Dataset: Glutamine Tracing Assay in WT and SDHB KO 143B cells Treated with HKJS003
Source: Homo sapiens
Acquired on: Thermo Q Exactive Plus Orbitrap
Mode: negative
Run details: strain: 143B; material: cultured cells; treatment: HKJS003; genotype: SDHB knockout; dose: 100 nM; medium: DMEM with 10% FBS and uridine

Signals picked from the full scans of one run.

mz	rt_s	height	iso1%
166.061	558	1.9e5	-
213.089	558	1.8e5	-
214.073	558	1.8e5	-
139.050	558	1.7e5	-
191.057	558	1.7e5	-
111.055	558	1.7e5	-
138.030	558	1.6e5	-
96.055	558	1.6e5	-
108.056	558	1.6e5	-
228.089	558	1.5e5	-
201.078	558	1.5e5	-
120.019	558	1.5e5	-
178.061	558	1.4e5	-
161.082	558	1.3e5	-
115.014	558	1.3e5	-
127.050	558	1.3e5	-
174.067	558	1.3e5	-
159.030	558	1.3e5	-
119.060	558	1.2e5	-
137.046	558	1.2e5	-
174.078	558	1.2e5	-
196.062	558	1.2e5	-
110.043	558	1.2e5	-
200.057	558	1.1e5	-
135.067	558	1.1e5	-
162.078	558	1.1e5	-
169.051	558	1.1e5	-
211.073	558	1.0e5	-
191.093	558	1.0e5	-
228.957	558	1.0e5	-
204.088	558	1.0e5	-
203.093	558	9.9e4	-
162.030	558	9.7e4	-
164.082	558	9.7e4	-
132.019	558	9.6e4	-
185.046	558	9.2e4	-
176.082	558	9.0e4	-
98.035	558	8.9e4	-
199.062	558	8.4e4	-
315.013	558	8.2e4	-
203.057	558	8.0e4	-
226.073	558	7.8e4	-
215.093	558	7.8e4	-
218.068	558	7.7e4	-
126.030	558	7.7e4	-
72.008	558	7.5e4	-
143.035	558	7.5e4	-
150.023	558	7.2e4	-
79.029	558	7.1e4	-
170.046	558	7.0e4	-
177.041	558	6.9e4	-
141.030	558	6.8e4	-
172.051	558	6.6e4	-
153.030	558	6.5e4	-
282.112	558	6.3e4	-
269.916	558	6.1e4	-
172.070	558	5.5e4	-
227.105	558	5.4e4	-
399.010	559	4.7e5	9
246.968	559	3.2e5	-
476.075	559	1.2e5	25
287.129	559	8.1e4	-
458.977	559	5.5e4	-
324.946	560	1.0e5	-
135.039	560	6.5e4	-
481.092	560	1.6e5	-
259.064	560	1.3e5	-
482.089	560	8.9e4	-
445.123	561	2.4e5	18
147.020	561	2.3e5	-
146.017	561	2.0e5	-
152.034	561	1.9e5	-
450.140	561	1.3e5	-
74.992	561	1.1e5	-
94.992	561	7.9e4	-
165.018	561	5.5e4	-
119.072	561	5.0e4	-
286.132	561	9.9e4	-
349.993	561	6.3e4	-
232.953	561	5.7e4	-
172.012	563	1.7e5	-
138.979	563	9.0e4	-
171.040	563	7.8e4	-
154.946	563	5.3e4	-
120.011	563	5.2e4	-
231.027	563	9.8e4	-
239.016	564	1.4e5	-
249.956	564	7.0e4	-
257.114	564	2.4e5	14
505.145	564	7.9e4	17
137.026	565	3.5e5	-
297.107	565	2.4e5	13
229.083	565	1.8e5	6
302.124	565	1.5e5	-
281.139	565	1.4e5	-
262.131	565	1.1e5	-
202.119	565	9.5e4	-
279.139	565	9.2e4	-
278.135	565	8.6e4	-
239.092	565	6.7e4	-
319.089	565	5.5e4	-
276.122	565	5.2e4	-
309.087	565	5.2e4	-
260.089	566	1.8e5	7
233.078	567	2.9e5	9
172.957	567	1.9e5	-
117.928	567	1.1e5	-
195.905	567	9.9e4	-
238.095	567	9.4e4	-
134.894	567	8.2e4	-
267.100	567	7.6e4	-
124.006	567	5.1e4	-
230.126	567	5.0e4	-
219.062	568	3.5e5	-
306.990	568	1.4e5	-
236.988	568	9.6e4	-
167.996	568	8.3e4	-
261.028	568	8.1e4	-
193.035	568	7.9e4	-
272.884	568	5.9e4	-
239.998	568	5.5e4	-
378.119	570	8.1e4	-
234.914	570	8.0e4	-
176.046	570	7.2e4	-
146.054	570	6.0e4	-
328.937	570	2.1e5	16
373.102	570	1.5e5	-
459.032	570	1.3e5	14
399.010	570	1.2e5	-
555.204	570	8.5e4	-
386.956	570	7.5e4	-
274.873	570	7.4e4	-
252.924	570	6.2e4	-
541.188	571	1.2e5	-
170.996	571	1.2e5	-
314.880	571	1.0e5	-
268.916	571	1.0e5	-
103.002	571	9.1e4	-
199.073	571	7.8e4	-
142.040	571	7.7e4	-
98.035	571	7.7e4	-
489.042	571	6.3e4	-
244.084	571	6.0e4	-
356.862	571	5.9e4	-
446.948	571	5.7e4	-
454.839	572	7.2e4	-
394.846	572	5.6e4	-
298.157	573	1.1e5	-
194.900	573	1.1e5	-
182.963	573	1.0e5	-
127.075	573	8.4e4	-
124.039	573	7.7e4	-
378.013	573	6.0e4	-
437.177	573	2.7e5	24
96.963	574	2.1e5	-
117.009	574	1.8e5	-
424.165	574	9.2e4	-
265.148	574	9.2e4	-
323.042	574	8.8e4	-
475.990	574	8.2e4	-
207.044	574	7.0e4	-
448.912	574	5.4e4	-
92.033	576	3.5e5	-
280.036	576	2.1e5	-
287.995	576	1.3e5	-
176.927	576	1.1e5	-
159.102	576	8.1e4	-
454.977	576	8.1e4	-
198.893	576	7.5e4	-
213.149	576	6.5e4	-
313.175	576	5.7e4	-
137.986	576	5.6e4	-
71.012	577	3.7e5	-
260.026	577	2.8e5	-
610.800	577	2.5e5	7
178.939	577	2.5e5	-
198.917	577	1.7e5	-
136.017	577	1.6e5	-
132.945	577	1.5e5	-
436.828	577	1.5e5	-
136.961	577	1.2e5	-
510.860	577	9.7e4	-
652.757	577	7.8e4	-
145.086	577	7.0e4	-
481.986	577	6.4e4	-
294.928	577	5.8e4	-
474.929	577	5.2e4	-
586.855	577	1.1e5	-
196.950	578	3.3e5	-
74.023	578	2.8e5	-
80.962	578	2.6e5	-
488.878	578	2.1e5	-
395.130	578	1.5e5	-
534.805	578	1.2e5	-
298.859	578	1.1e5	-
241.012	578	1.1e5	-
230.991	578	9.8e4	-
180.066	578	8.6e4	-
308.058	578	8.4e4	-
428.857	578	5.7e4	-
336.062	578	5.4e4	-
223.001	578	5.3e4	-
319.037	579	4.4e5	-
274.026	579	5.0e4	-
275.022	580	2.2e5	8
316.869	580	1.6e5	-
73.019	580	1.4e5	-
282.045	580	1.4e5	-
72.992	580	1.4e5	-
232.990	580	1.3e5	-
478.922	580	1.1e5	-
241.987	580	9.7e4	-
270.039	580	9.3e4	-
278.975	580	9.1e4	-
295.988	580	8.4e4	-
376.952	580	7.0e4	-
234.001	580	6.8e4	-
288.131	580	6.1e4	-
247.058	580	5.3e4	-
374.957	580	1.4e5	-
472.934	580	7.5e4	23
398.886	580	6.3e4	-
96.972	581	3.9e5	-
138.027	581	3.3e5	-
238.977	581	1.6e5	-
74.998	581	1.3e5	-
134.027	581	1.2e5	-
229.084	581	1.2e5	-
380.945	581	1.2e5	-
140.976	581	1.1e5	-
281.042	581	1.0e5	-
158.081	581	7.4e4	-
244.084	581	7.2e4	-
192.066	581	7.1e4	-
231.100	581	6.1e4	-
99.044	581	6.0e4	-
253.084	581	5.8e4	-
283.049	581	5.8e4	-
258.100	581	5.4e4	-
257.044	581	5.1e4	-
278.032	582	2.5e5	-
222.057	582	2.1e5	-
279.035	582	2.1e5	-
375.954	582	5.4e4	-
234.985	582	5.3e4	-
276.980	583	2.9e5	-
90.026	583	2.0e5	-
203.068	583	2.0e5	-
133.045	583	1.9e5	-
165.019	583	1.7e5	-
242.990	583	9.1e4	-
218.104	583	8.8e4	-
173.118	583	8.1e4	-
277.034	583	8.0e4	-
159.102	583	7.4e4	-
330.880	583	6.4e4	-
112.998	583	6.1e4	-
359.004	583	5.8e4	-
96.976	584	1.5e5	-
412.870	584	1.4e5	-
96.961	584	1.4e5	-
429.021	584	1.3e5	13
200.986	584	9.9e4	-
124.039	584	8.4e4	-
388.891	584	8.0e4	-
322.985	584	7.1e4	-
232.902	584	5.1e4	-
412.883	586	3.8e5	-
150.979	586	2.7e5	-
225.061	586	2.5e5	-
364.945	586	1.3e5	-
260.125	586	9.6e4	-
145.086	586	8.0e4	-
127.075	586	7.5e4	-
447.818	586	5.4e4	-
510.202	586	5.2e4	-
632.784	586	5.5e4	-
161.045	587	3.5e5	-
160.062	587	1.2e5	-
135.067	587	7.8e4	-
199.073	587	7.6e4	-
268.916	587	3.8e5	-
481.167	587	3.7e5	23
495.183	587	3.3e5	27
182.996	589	2.5e5	-
509.198	589	2.1e5	-
193.073	589	1.6e5	-
467.151	589	1.3e5	23
308.099	589	1.1e5	-
125.023	589	8.7e4	-
412.090	589	6.9e4	-
111.044	589	6.6e4	-
99.007	589	6.4e4	-
474.813	589	6.1e4	-
290.037	589	5.9e4	-
267.972	589	5.5e4	-
314.113	589	2.7e5	-
411.093	590	1.3e5	-
213.078	590	7.9e4	-
434.864	590	7.9e4	-
191.093	590	6.7e4	-
309.096	590	6.6e4	-
130.050	590	5.7e4	-
149.054	590	5.6e4	-
387.010	590	1.4e5	-
423.162	591	4.1e5	-
236.903	591	3.6e5	-
76.003	591	9.4e4	-
158.081	591	6.7e4	-
110.975	591	6.3e4	-
326.935	591	5.1e4	-
208.084	593	1.3e5	-
236.096	593	8.7e4	-
180.066	593	7.4e4	-
732.048	593	6.8e4	-
394.846	593	5.8e4	-
197.894	594	4.6e5	-
535.038	594	2.8e5	17
136.990	594	1.6e5	-
198.893	594	1.3e5	-
155.107	594	7.0e4	-
176.889	594	5.4e4	-
269.116	594	5.2e4	-
194.900	596	2.1e5	-
170.996	596	1.2e5	-
179.884	596	1.0e5	-
723.914	596	7.9e4	-
209.081	596	7.1e4	-
530.949	596	1.8e5	-
274.141	596	1.1e5	-
603.966	596	1.0e5	19
286.478	596	6.6e4	-
575.959	596	5.3e4	-
152.985	597	1.4e5	-
263.976	597	1.3e5	-
226.996	597	1.2e5	-
429.013	597	8.1e4	-
119.034	597	6.5e4	-
427.021	597	6.2e4	-
207.012	597	5.2e4	-
130.094	597	5.1e4	-
565.084	597	1.4e5	14
509.977	599	3.6e5	18
184.998	599	1.5e5	-
625.936	599	1.3e5	47
264.473	599	1.2e5	-
531.948	599	9.9e4	45
88.003	599	7.8e4	-
143.915	599	6.7e4	-
144.110	599	6.0e4	-
136.891	599	5.9e4	-
156.066	599	5.0e4	-
570.052	599	1.8e5	-
545.969	599	1.6e5	34
587.030	599	9.5e4	-
563.033	599	9.2e4	16
664.974	600	1.9e5	28
573.964	600	1.6e5	38
129.031	600	9.5e4	-
323.029	600	9.1e4	-
264.971	600	9.1e4	39
428.016	600	8.0e4	-
147.042	600	6.2e4	-
141.030	600	5.6e4	-
130.050	600	5.6e4	-
153.091	600	5.3e4	-
663.025	600	5.8e4	21
392.904	600	5.2e4	-
569.055	602	3.1e5	-
140.034	602	5.3e4	-
148.062	602	5.2e4	-
170.046	602	5.1e4	-
685.007	602	1.4e5	21
502.921	602	7.5e4	21
404.000	603	2.2e5	29
147.030	603	1.1e5	-
96.965	603	1.1e5	-
192.061	603	1.1e5	-
190.048	603	1.0e5	-
158.035	603	9.3e4	-
193.073	603	9.1e4	-
211.073	603	8.7e4	-
117.068	603	7.3e4	-
169.051	603	7.1e4	-
113.060	603	6.7e4	-
162.030	603	6.5e4	-
143.035	603	6.4e4	-
203.057	603	6.3e4	-
99.044	603	5.6e4	-
272.000	603	4.7e5	7
371.926	604	9.3e4	-
149.054	604	7.6e4	-
176.926	604	7.1e4	-
230.964	604	5.2e4	-
180.989	604	5.0e4	-
145.061	606	6.3e4	-
193.065	606	5.3e4	-
308.978	606	6.3e4	-
289.116	606	5.2e4	-
362.051	607	9.1e4	-
